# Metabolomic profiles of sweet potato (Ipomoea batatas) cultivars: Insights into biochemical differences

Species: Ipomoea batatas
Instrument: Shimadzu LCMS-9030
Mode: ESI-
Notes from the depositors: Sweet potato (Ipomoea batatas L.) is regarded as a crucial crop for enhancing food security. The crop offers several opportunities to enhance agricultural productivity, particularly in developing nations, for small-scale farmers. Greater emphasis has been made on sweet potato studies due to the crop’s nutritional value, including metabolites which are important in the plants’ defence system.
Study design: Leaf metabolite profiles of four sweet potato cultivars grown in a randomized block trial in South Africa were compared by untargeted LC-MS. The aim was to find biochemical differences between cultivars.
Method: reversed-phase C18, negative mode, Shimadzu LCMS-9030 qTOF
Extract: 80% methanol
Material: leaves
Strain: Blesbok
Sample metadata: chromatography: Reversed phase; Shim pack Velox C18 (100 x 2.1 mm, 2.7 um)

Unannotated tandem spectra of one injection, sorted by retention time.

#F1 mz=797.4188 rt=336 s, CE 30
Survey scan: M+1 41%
(753.398, 302) (779.411, 158) (797.416, 1000)

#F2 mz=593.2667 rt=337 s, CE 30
(593.268, 1000)

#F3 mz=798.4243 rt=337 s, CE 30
(754.402, 243) (798.422, 1000)

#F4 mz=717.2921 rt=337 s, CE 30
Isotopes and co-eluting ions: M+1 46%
(555.263, 1000)

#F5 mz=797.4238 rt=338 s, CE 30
(633.237, 50) (753.401, 429) (797.421, 1000)

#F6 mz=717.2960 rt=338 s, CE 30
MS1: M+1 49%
(173.046, 376) (381.206, 561) (555.260, 1000)

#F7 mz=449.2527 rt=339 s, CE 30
(161.024, 1000) (245.307, 294)

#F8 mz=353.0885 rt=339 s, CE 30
(191.056, 1000)

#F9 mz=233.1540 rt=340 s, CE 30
(233.155, 1000)

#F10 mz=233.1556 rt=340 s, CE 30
(233.155, 1000)

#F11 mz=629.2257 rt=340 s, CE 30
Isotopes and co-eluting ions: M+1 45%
(468.178, 256) (585.274, 394) (629.225, 1000)

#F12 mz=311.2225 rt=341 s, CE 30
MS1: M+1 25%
(183.013, 1000)

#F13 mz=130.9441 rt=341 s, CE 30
(100.933, 1000)

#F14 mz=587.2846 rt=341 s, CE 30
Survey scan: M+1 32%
(161.025, 938) (587.292, 1000)

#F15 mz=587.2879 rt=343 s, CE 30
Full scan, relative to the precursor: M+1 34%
(161.023, 550) (587.288, 1000)

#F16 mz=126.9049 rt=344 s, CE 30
(126.904, 1000)

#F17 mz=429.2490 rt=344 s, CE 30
(279.470, 1000)

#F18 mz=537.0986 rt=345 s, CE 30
(201.019, 243) (375.069, 1000)

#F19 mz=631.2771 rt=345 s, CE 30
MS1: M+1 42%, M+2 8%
(133.029, 37) (161.024, 324) (179.033, 50) (545.276, 36) (587.186, 17) (587.286, 1000)

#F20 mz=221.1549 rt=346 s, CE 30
(205.125, 630) (221.154, 1000)

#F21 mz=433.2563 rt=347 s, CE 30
(145.029, 1000) (163.040, 477)

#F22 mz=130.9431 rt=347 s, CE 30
(100.933, 1000)

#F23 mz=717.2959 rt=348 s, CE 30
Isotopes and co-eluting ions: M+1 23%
(173.048, 324) (555.261, 1000)

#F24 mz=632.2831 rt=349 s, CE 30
(161.024, 394) (588.289, 1000)

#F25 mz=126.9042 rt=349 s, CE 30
(126.905, 1000)

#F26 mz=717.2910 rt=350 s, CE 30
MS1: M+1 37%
(173.045, 654) (555.256, 1000)

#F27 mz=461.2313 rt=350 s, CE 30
(293.213, 1000)

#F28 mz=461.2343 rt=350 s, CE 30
(235.172, 522) (293.213, 1000)

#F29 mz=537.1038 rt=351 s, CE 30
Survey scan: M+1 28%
(375.071, 1000)

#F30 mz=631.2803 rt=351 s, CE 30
(161.024, 108) (545.282, 110) (587.288, 1000)

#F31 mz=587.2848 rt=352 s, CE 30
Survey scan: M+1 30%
(161.025, 957) (587.283, 1000)

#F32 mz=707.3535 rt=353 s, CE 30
(263.202, 601) (397.136, 1000)

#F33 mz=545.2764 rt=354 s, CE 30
(161.024, 1000) (545.274, 513)

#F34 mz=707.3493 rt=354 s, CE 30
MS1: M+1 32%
(263.201, 1000) (397.137, 931) (415.148, 468)

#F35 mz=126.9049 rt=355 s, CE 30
(126.905, 1000)

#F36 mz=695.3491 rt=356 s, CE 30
(251.203, 676) (397.136, 1000) (413.188, 243)

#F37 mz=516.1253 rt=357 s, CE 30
(173.046, 1000) (191.058, 784)

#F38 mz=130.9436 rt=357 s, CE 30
(100.932, 1000)

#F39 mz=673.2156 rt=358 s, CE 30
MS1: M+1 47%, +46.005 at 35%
(641.192, 252) (673.218, 1000)

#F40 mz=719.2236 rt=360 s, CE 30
(275.202, 651) (397.134, 690) (415.144, 457) (525.174, 230) (600.180, 324) (673.210, 1000)

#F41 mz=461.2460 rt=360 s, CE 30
(134.039, 705) (135.046, 767) (179.034, 775) (193.049, 599) (293.214, 973) (429.228, 1000)

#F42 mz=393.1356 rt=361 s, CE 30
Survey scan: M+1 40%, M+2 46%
(309.095, 1000)

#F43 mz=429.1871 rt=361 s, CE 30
(246.121, 1000)

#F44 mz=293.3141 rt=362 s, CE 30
(171.103, 1000)

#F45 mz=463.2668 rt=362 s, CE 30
(134.037, 692) (135.045, 589) (175.040, 471) (431.243, 681) (463.266, 1000)

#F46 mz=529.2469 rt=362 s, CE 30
(175.041, 147) (429.230, 80) (461.255, 1000)

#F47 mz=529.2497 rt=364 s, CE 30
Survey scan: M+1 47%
(175.039, 106) (429.228, 275) (461.254, 1000)

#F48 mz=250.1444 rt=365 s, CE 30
(234.113, 214) (250.144, 1000)

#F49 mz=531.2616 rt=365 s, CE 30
(431.246, 264) (461.258, 281) (463.268, 1000)

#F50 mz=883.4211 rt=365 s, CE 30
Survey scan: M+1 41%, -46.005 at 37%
(559.189, 1000) (577.204, 270)

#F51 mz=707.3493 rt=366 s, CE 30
(397.137, 1000)

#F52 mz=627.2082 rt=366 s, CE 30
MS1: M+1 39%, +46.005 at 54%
(175.397, 201) (551.196, 915) (627.210, 1000)

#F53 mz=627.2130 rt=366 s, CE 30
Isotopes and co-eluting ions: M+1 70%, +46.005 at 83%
(551.193, 1000) (595.190, 430) (627.204, 686)

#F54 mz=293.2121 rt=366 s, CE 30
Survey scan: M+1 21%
(195.137, 1000)

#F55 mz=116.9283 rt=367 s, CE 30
(100.925, 1000)

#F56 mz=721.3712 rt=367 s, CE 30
(397.134, 454) (415.146, 551) (616.208, 1000) (617.213, 272)

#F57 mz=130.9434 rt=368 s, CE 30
(100.933, 1000)

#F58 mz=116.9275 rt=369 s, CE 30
(100.927, 1000)

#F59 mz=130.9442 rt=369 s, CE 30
(100.933, 1000)

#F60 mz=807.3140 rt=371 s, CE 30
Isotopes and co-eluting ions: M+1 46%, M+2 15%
(100.933, 714) (130.944, 1000)

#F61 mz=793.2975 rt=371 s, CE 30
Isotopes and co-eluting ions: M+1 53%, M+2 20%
(116.928, 1000) (117.154, 11)

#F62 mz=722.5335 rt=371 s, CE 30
(101.024, 66) (113.023, 59) (119.035, 60) (125.024, 57) (143.035, 35) (161.045, 90) (179.056, 62) (235.082, 187) (236.086, 84) (253.093, 38) (277.092, 27) (277.217, 494) (278.220, 434) (287.077, 37) (288.080, 24) (305.087, 36) (397.136, 1000) (397.243, 32) (398.139, 771) (415.147, 367) (416.150, 367) (676.364, 38)

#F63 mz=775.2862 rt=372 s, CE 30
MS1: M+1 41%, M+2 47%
(387.159, 292) (451.062, 495) (461.037, 304) (739.268, 491) (775.287, 1000)
